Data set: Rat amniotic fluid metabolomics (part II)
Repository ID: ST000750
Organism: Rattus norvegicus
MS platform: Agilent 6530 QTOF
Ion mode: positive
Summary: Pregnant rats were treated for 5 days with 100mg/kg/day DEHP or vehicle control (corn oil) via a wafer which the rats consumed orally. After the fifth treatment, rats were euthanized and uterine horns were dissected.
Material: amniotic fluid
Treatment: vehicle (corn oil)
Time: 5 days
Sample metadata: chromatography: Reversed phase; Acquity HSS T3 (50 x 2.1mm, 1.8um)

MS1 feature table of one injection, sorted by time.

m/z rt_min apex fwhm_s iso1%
245.128 8.91 4.5e3 5 21
433.118 8.92 7.2e3 5 25
226.082 8.92 7.1e3 6 23
183.573 8.92 6.6e3 5 21
267.116 8.92 3.4e3 4 -
214.574 8.92 2.6e3 5 -
345.169 8.92 2.3e3 5 -
388.652 8.92 1.9e3 4 53
474.145 8.92 1.9e3 5 -
161.578 8.92 1.8e3 5 -
185.049 8.92 1.8e3 4 -
241.158 8.92 5.3e3 5 26
366.194 8.92 2.4e3 5 -
368.138 8.92 2.3e3 3 55
140.068 8.93 2.1e3 47 -
475.135 8.93 2.0e3 5 -
134.039 8.97 1.7e3 45 -
192.067 8.99 3.1e3 8 -
170.990 8.99 2.0e3 38 -
252.157 8.99 1.8e3 6 -
173.979 9.02 1.7e3 24 -
115.958 9.06 2.3e3 122 -
184.995 9.07 3.3e3 42 -
136.039 9.08 1.8e3 17 -
227.126 9.12 2.2e3 4 -
186.992 9.13 1.8e3 23 -
271.116 9.18 3.4e3 3 19
170.993 9.22 1.7e3 3 -
189.548 9.24 3.6e3 5 -
184.994 9.24 3.4e3 18 -
321.095 9.27 5.3e3 6 -
169.031 9.27 2.0e3 7 -
383.065 9.27 2.0e3 7 -
168.983 9.30 1.7e3 5 -
136.037 9.35 1.9e3 4 -
253.175 9.35 1.7e3 5 -
923.012 9.37 2.4e3 869 -
85.043 9.37 3.2e3 8 -
222.958 9.37 1.9e3 4 -
173.978 9.43 1.8e3 50 -
